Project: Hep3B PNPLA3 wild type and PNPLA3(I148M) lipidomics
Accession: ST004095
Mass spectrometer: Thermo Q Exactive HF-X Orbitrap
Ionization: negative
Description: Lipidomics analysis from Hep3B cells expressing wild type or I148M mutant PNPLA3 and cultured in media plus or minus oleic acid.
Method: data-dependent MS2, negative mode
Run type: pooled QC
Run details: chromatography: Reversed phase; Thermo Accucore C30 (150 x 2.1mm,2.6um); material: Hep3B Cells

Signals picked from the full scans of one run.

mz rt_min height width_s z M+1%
822.603 13.71 3.6e4 9 - -
1165.988 13.71 3.1e4 18 - -
772.569 13.71 2.9e4 8 - -
239.128 13.71 3.4e4 22 - -
207.088 13.71 3.4e4 2 - -
302.827 13.72 5.0e4 13 - -
789.584 13.73 5.9e4 12 - -
249.963 13.73 2.8e4 7 - -
339.199 13.73 2.8e4 5 - -
723.485 13.74 3.6e4 4 - -
784.586 13.74 2.6e4 7 - -
804.532 13.74 2.9e4 4 - -
341.004 13.74 2.3e4 4 - -
788.582 13.75 1.1e5 17 - -
214.624 13.75 6.4e4 2 - -
798.526 13.75 4.1e4 11 - -
302.831 13.75 4.7e4 4 - -
856.656 13.75 2.6e4 2 - -
730.578 13.75 2.3e4 3 - -
886.579 13.76 6.5e4 14 - -
812.543 13.76 2.4e4 13 - -
807.576 13.77 7.9e4 6 1 23
297.153 13.77 1.5e4 3 - -
1165.987 13.77 3.2e4 10 - -
847.616 13.77 2.5e4 3 - -
760.514 13.77 2.2e4 19 - -
308.998 13.77 2.1e4 12 - -
288.992 13.77 1.5e4 3 - -
259.001 13.78 2.3e4 4 - -
509.494 13.78 1.7e4 3 - -
249.978 13.79 9.0e4 1 - -
829.580 13.79 2.7e4 14 - -
856.656 13.79 1.8e4 2 - -
813.554 13.79 1.7e4 5 - -
241.996 13.79 1.5e4 2 - -
637.505 13.80 2.8e4 6 - -
221.999 13.80 1.5e4 2 - -
325.184 13.80 3.9e4 12 - -
709.647 13.80 2.3e4 11 - -
680.515 13.80 1.8e4 4 - -
824.543 13.80 1.6e4 6 - -
681.512 13.81 7.7e4 5 1 39
749.499 13.81 5.9e4 7 - -
903.597 13.81 3.2e4 6 1 53
872.563 13.81 2.8e4 9 - -
425.400 13.81 1.7e4 13 - -
793.580 13.81 6.1e4 9 - -
822.596 13.81 3.8e4 7 - -
302.837 13.81 2.5e4 1 - -
1265.980 13.81 2.2e4 3 - -
816.570 13.81 1.6e4 1 - -
789.617 13.81 1.5e4 1 - -
1262.818 13.81 9.2e4 5 1 41
815.631 13.81 2.8e4 10 - -
304.914 13.81 2.0e4 5 - -
794.632 13.82 2.4e4 7 - -
219.983 13.82 2.2e4 7 - -
216.879 13.82 1.6e4 2 - -
649.512 13.82 1.4e4 2 - -
1261.814 13.82 1.1e5 5 - -
271.016 13.82 3.1e4 5 - -
1029.872 13.82 2.0e4 9 - -
219.175 13.83 1.4e4 2 - -
909.642 13.83 4.5e4 15 - -
214.626 13.83 3.8e4 2 - -
1367.840 13.83 3.8e4 7 1 83
752.551 13.84 1.1e5 6 1 22
818.536 13.84 1.8e4 5 - -
249.978 13.84 1.1e5 1 - -
1181.761 13.84 1.7e4 4 - -
214.134 13.84 1.7e4 11 - -
954.566 13.85 2.1e4 7 - -
1180.758 13.86 2.2e4 7 - -
818.526 13.86 1.9e4 7 - -
731.621 13.86 1.6e4 5 - -
304.914 13.87 2.4e4 6 - -
865.616 13.87 2.3e4 19 - -
1065.993 13.87 2.0e4 16 - -
747.566 13.87 1.8e4 2 - -
249.978 13.87 1.2e5 1 - -
814.600 13.87 7.1e4 41 - -
207.931 13.87 3.2e4 3 - -
702.543 13.87 2.2e4 11 - -
839.601 13.88 4.0e4 10 - -
804.620 13.88 1.8e4 5 - -
868.606 13.88 4.4e4 12 - -
1480.887 13.88 3.4e4 5 - -
747.615 13.88 2.9e4 7 - -
962.678 13.89 2.8e4 6 - -
1265.980 13.89 2.3e4 3 - -
838.557 13.89 2.2e4 7 - -
891.680 13.89 1.9e4 4 - -
910.645 13.89 1.5e4 1 - -
848.543 13.89 2.6e4 8 - -
207.088 13.89 1.6e4 4 - -
908.638 13.89 8.9e4 15 - -
869.610 13.89 2.9e4 9 - -
262.976 13.89 2.0e4 6 - -
483.442 13.89 1.8e4 4 - -
804.532 13.89 1.7e4 4 - -
343.995 13.89 1.5e4 3 - -
838.597 13.90 5.6e4 15 - -
1014.710 13.90 6.7e4 6 1 76
1481.890 13.90 3.1e4 5 - -
1153.754 13.90 1.7e4 5 - -
206.988 13.90 1.5e4 6 - -
1438.877 13.91 6.0e4 6 1 95
867.594 13.91 2.8e4 11 - -
214.630 13.91 2.7e4 4 2 40
837.546 13.91 2.3e4 3 - -
221.999 13.91 1.5e4 2 - -
840.574 13.92 8.1e4 9 1 49
872.563 13.92 2.3e4 7 - -
1095.852 13.92 2.0e4 3 - -
249.978 13.92 1.2e5 2 - -
594.547 13.92 2.4e4 5 - -
791.562 13.92 2.1e4 2 - -
784.583 13.93 1.7e4 4 - -
762.600 13.93 2.7e4 3 - -
849.546 13.93 1.6e4 2 - -
1151.750 13.93 1.2e5 6 1 43
600.513 13.93 6.5e4 6 1 42
811.533 13.93 1.6e4 2 - -
564.536 13.94 5.4e4 5 1 43
730.575 13.94 1.6e4 10 - -
297.153 13.94 1.6e4 6 - -
627.532 13.95 2.8e4 6 1 43
1177.765 13.95 2.6e4 6 - -
924.594 13.95 1.8e4 4 - -
207.088 13.95 1.5e4 14 - -
636.558 13.95 1.4e4 2 - -
211.097 13.95 1.4e4 13 - -
214.623 13.95 3.7e4 4 - -
232.986 13.95 1.5e4 18 - -
791.600 13.96 1.2e5 24 - -
612.548 13.96 5.7e4 6 - -
316.948 13.96 5.5e4 24 - -
866.590 13.96 5.4e4 7 - -
765.585 13.96 4.9e4 17 - -
310.931 13.96 4.7e4 26 - -
701.584 13.96 1.5e4 5 - -
1277.810 13.97 3.8e4 6 1 65
870.621 13.97 3.2e4 23 - -
1052.681 13.97 1.5e4 6 - -
864.613 13.97 4.0e4 25 - -
842.584 13.97 1.6e4 9 - -
378.918 13.98 3.6e4 24 - -
1279.816 13.98 1.8e4 4 - -
264.934 13.98 1.4e4 13 - -
226.965 13.99 1.6e4 8 - -
224.880 13.99 1.4e4 18 - -
707.528 14.00 3.8e4 6 - -
715.613 14.00 1.9e4 2 - -
663.521 14.00 1.6e4 6 - -
1029.872 14.00 1.6e4 11 - -
775.515 14.00 4.2e4 6 - -
1050.676 14.01 5.1e4 6 - -
764.581 14.01 8.4e4 20 - -
214.619 14.01 2.9e4 3 - -
384.935 14.02 4.1e4 28 - -
308.998 14.02 1.6e4 5 - -
242.943 14.02 5.8e4 16 - -
204.940 14.02 1.9e4 16 - -
1342.827 14.02 1.4e4 6 - -
1051.680 14.02 3.8e4 6 - -
708.531 14.03 1.6e4 4 - -
649.514 14.04 1.5e4 8 - -
207.931 14.04 2.8e4 2 - -
219.878 14.04 2.2e4 25 - -
212.910 14.06 2.1e4 27 - -
1341.824 14.06 1.8e4 6 - -
249.978 14.07 7.7e4 2 - -
822.595 14.07 2.1e4 6 - -
220.877 14.07 2.4e4 7 - -
225.897 14.07 2.4e4 1 - -
718.539 14.08 1.6e4 9 - -
241.996 14.08 1.7e4 2 - -
221.999 14.08 1.5e4 8 - -
673.481 14.09 2.3e4 14 - -
929.613 14.09 1.5e4 3 - -
821.590 14.09 6.0e4 6 - -
862.608 14.09 5.3e4 5 - -
868.652 14.10 2.6e4 5 1 74
904.618 14.10 2.1e4 6 - -
988.694 14.12 6.2e4 5 1 46
863.611 14.12 3.2e4 6 - -
792.607 14.12 3.0e4 10 - -
1159.718 14.12 2.5e4 7 1 73
752.560 14.12 1.4e4 1 - -
930.546 14.12 3.5e4 5 - -
865.616 14.12 1.6e4 2 - -
777.634 14.12 2.1e4 6 - -
249.978 14.13 1.3e5 1 - -
207.931 14.13 3.5e4 2 - -
917.612 14.13 2.6e4 9 - -
1150.747 14.13 1.8e4 4 - -
446.905 14.13 2.2e4 16 - -
223.134 14.14 1.5e4 6 - -
214.618 14.14 2.6e4 3 - -
769.621 14.14 1.9e4 1 - -
812.543 14.14 1.9e4 2 - -
758.565 14.14 1.7e4 3 - -
218.877 14.15 1.6e4 9 - -
862.558 14.15 6.0e4 6 1 60
736.584 14.15 2.0e4 10 - -
998.533 14.15 1.7e4 5 - -
1029.871 14.15 1.5e4 2 - -
726.545 14.15 2.3e4 4 - -
795.619 14.15 1.6e4 3 - -
509.493 14.15 1.5e4 2 - -
824.543 14.15 1.4e4 3 - -
214.622 14.16 4.1e4 2 - -
918.616 14.16 2.2e4 6 - -
859.585 14.16 1.8e4 13 1 68
662.573 14.16 3.6e4 3 - -
816.612 14.16 3.5e4 16 - -
1095.852 14.16 2.3e4 11 - -
685.589 14.16 2.2e4 7 - -
211.097 14.16 1.4e4 4 - -
735.581 14.17 3.4e4 19 - -
931.549 14.17 2.2e4 7 - -
753.574 14.17 2.2e4 4 - -
730.565 14.17 1.7e4 3 - -
795.531 14.17 2.0e4 2 - -
933.643 14.17 1.7e4 3 - -
226.995 14.17 1.7e4 2 - -
884.629 14.18 3.1e4 10 - -
1096.856 14.18 1.5e4 9 - -
794.526 14.19 1.7e4 2 - -
663.576 14.19 1.4e4 5 - -
891.596 14.19 1.0e5 7 1 57
817.616 14.19 2.1e4 13 - -
666.510 14.19 1.8e4 3 - -
446.905 14.19 1.4e4 3 - -
813.597 14.19 1.1e5 32 - -
836.542 14.19 1.0e5 7 1 61
222.878 14.19 4.1e4 14 - -
1235.797 14.19 2.4e4 3 - -
905.533 14.20 3.3e4 5 - -
1400.858 14.20 2.3e4 4 - -
966.500 14.20 1.8e4 2 - -
1265.979 14.20 2.2e4 7 - -
774.802 14.21 1.9e4 4 - -
1065.995 14.21 1.9e4 3 - -
799.609 14.21 1.7e4 7 - -
233.930 14.21 3.1e4 4 - -
865.580 14.21 2.4e4 6 - -
777.633 14.21 2.0e4 2 - -
214.134 14.21 1.9e4 4 - -
249.963 14.22 1.9e4 11 - -
973.520 14.22 1.6e4 4 - -
904.530 14.22 4.8e4 7 - -
1024.660 14.22 4.4e4 7 1 68
1351.845 14.22 2.7e4 5 1 100
666.509 14.22 1.4e4 3 - -
1397.850 14.24 1.3e5 5 1 77
214.618 14.24 4.9e4 5 - -
743.544 14.24 2.5e4 4 - -
495.478 14.24 1.8e4 10 - -
1164.762 14.25 8.6e4 7 1 72
897.631 14.25 3.5e4 4 1 67
829.690 14.25 2.4e4 4 - -
704.544 14.25 8.8e4 5 1 59
769.623 14.25 6.5e4 10 - -
1464.893 14.25 3.1e4 4 - -
991.657 14.25 2.7e4 3 - -
829.596 14.25 2.3e4 6 - -
204.940 14.25 1.8e4 4 - -
934.653 14.26 3.1e4 6 - -
709.646 14.26 2.3e4 4 - -
794.635 14.26 2.2e4 14 - -
216.879 14.26 2.0e4 24 - -
840.612 14.26 6.6e4 10 - -
932.638 14.26 2.6e4 9 - -
302.826 14.26 3.0e4 6 - -
581.526 14.26 2.0e4 3 - -
844.607 14.28 7.5e4 6 1 78
826.642 14.28 5.7e4 7 - -
841.615 14.28 3.2e4 9 - -
1196.787 14.29 5.8e4 6 1 59
726.645 14.29 2.5e4 8 - -
792.573 14.29 2.4e4 6 - -
744.612 14.30 4.7e4 6 - -
846.598 14.30 6.6e4 12 - -
744.516 14.30 3.2e4 2 - -
1367.840 14.30 2.8e4 3 - -
770.627 14.31 3.1e4 5 - -
207.088 14.31 2.4e4 8 - -
871.617 14.31 5.7e4 7 - -
969.585 14.31 3.4e4 4 - -
827.644 14.31 3.3e4 4 - -
230.986 14.32 5.4e4 5 - -
902.601 14.32 3.3e4 5 - -
293.176 14.34 3.8e4 5 - -
806.630 14.35 3.6e4 5 - -
481.462 14.35 3.4e4 13 - -
744.597 14.35 3.1e4 3 - -
908.638 14.35 1.0e5 24 - -
743.607 14.35 8.6e4 11 - -
782.571 14.36 6.2e4 6 - -
823.593 14.36 3.7e4 3 - -
453.431 14.37 4.7e4 6 - -
212.998 14.37 4.4e4 5 - -
744.516 14.39 6.2e4 3 - -
927.613 14.40 6.0e4 8 - -
302.826 14.41 7.9e4 8 - -
223.028 14.41 5.3e4 7 - -
212.998 14.41 3.9e4 2 - -
224.998 14.41 7.6e4 26 - -
839.561 14.42 7.9e4 3 - -
799.606 14.43 9.8e4 11 - -
809.601 14.43 9.3e4 7 - -
968.582 14.43 7.4e4 10 - -
874.579 14.43 6.7e4 6 - -
725.642 14.43 5.0e4 3 - -
776.546 14.43 4.7e4 2 - -
375.052 14.43 4.8e4 9 - -
302.833 14.44 8.7e4 8 - -
926.610 14.44 9.3e4 9 - -
250.144 14.44 7.0e4 20 - -
839.650 14.44 4.9e4 7 - -
453.431 14.44 4.4e4 3 - -
1558.178 14.45 7.7e4 8 1 86
280.983 14.47 9.6e4 9 - -
833.563 14.47 7.1e4 16 - -
239.059 14.48 7.3e4 25 - -
818.588 14.48 6.4e4 11 - -
228.993 14.49 9.2e4 23 - -
738.673 14.49 8.8e4 9 - -
214.625 14.49 9.9e4 2 - -
750.507 14.49 8.3e4 8 - -
1532.162 14.50 1.2e5 8 1 81
1490.114 14.51 9.2e4 7 1 119
806.632 14.51 5.9e4 7 - -
744.928 14.51 5.9e4 3 - -
214.618 14.51 1.0e5 4 - -
212.998 14.51 5.1e4 3 - -
880.530 14.54 9.1e4 8 - -
776.558 14.54 8.6e4 6 - -
774.590 14.54 8.0e4 12 - -
909.642 14.54 5.0e4 13 - -
311.168 14.54 4.7e4 6 - -
917.612 14.55 7.9e4 4 - -
230.986 14.55 5.9e4 10 - -
825.653 14.55 5.8e4 3 - -
302.835 14.55 9.7e4 4 - -
839.650 14.55 5.0e4 10 - -
743.605 14.56 5.7e4 9 - -
223.028 14.56 3.5e4 4 - -
843.595 14.57 1.2e5 25 - -
800.624 14.57 3.6e4 4 - -
901.598 14.58 8.9e4 23 - -
856.612 14.58 3.8e4 9 - -
299.919 14.59 3.8e4 14 - -
313.078 14.59 3.0e4 2 - -
774.592 14.61 5.0e4 7 - -
902.599 14.61 4.0e4 2 - -
890.591 14.61 5.0e4 5 1 63
208.156 14.61 2.3e4 7 - -
329.046 14.62 4.3e4 8 - -
809.600 14.62 3.5e4 4 - -
847.605 14.63 6.5e4 7 - -
294.982 14.63 4.7e4 11 - -
673.481 14.63 2.6e4 14 - -
838.557 14.63 2.5e4 2 - -
846.601 14.64 1.1e5 6 - -
788.545 14.64 5.7e4 22 - -
778.560 14.64 5.2e4 15 - -
969.586 14.64 3.1e4 6 - -
817.580 14.65 8.5e4 24 - -
678.548 14.65 4.9e4 12 - -
732.555 14.65 4.0e4 3 - -
902.601 14.65 2.2e4 3 - -
375.052 14.65 3.4e4 19 - -
855.611 14.65 2.6e4 2 - -
209.004 14.65 2.1e4 10 - -
688.589 14.66 3.6e4 5 - -
994.599 14.66 2.7e4 3 - -
832.516 14.66 3.6e4 3 - -
219.983 14.66 2.9e4 2 - -
1030.554 14.66 2.9e4 3 - -
806.630 14.66 1.6e4 2 - -
857.618 14.68 2.7e4 7 - -
343.995 14.68 2.0e4 2 - -
769.622 14.68 8.5e4 11 - -
790.597 14.68 3.8e4 4 - -
790.558 14.68 2.3e4 3 - -
214.615 14.69 6.4e4 4 - -
765.563 14.69 1.9e4 3 - -
858.660 14.69 4.6e4 5 - -
229.007 14.69 4.3e4 27 - -
453.431 14.69 4.2e4 20 - -
864.570 14.69 1.8e4 2 - -
439.415 14.69 1.9e4 4 - -
220.877 14.69 1.8e4 3 - -
211.097 14.70 2.4e4 3 - -
726.644 14.70 2.4e4 12 - -
677.545 14.70 9.5e4 14 - -
827.645 14.71 5.9e4 8 - -
302.825 14.71 3.1e4 2 - -
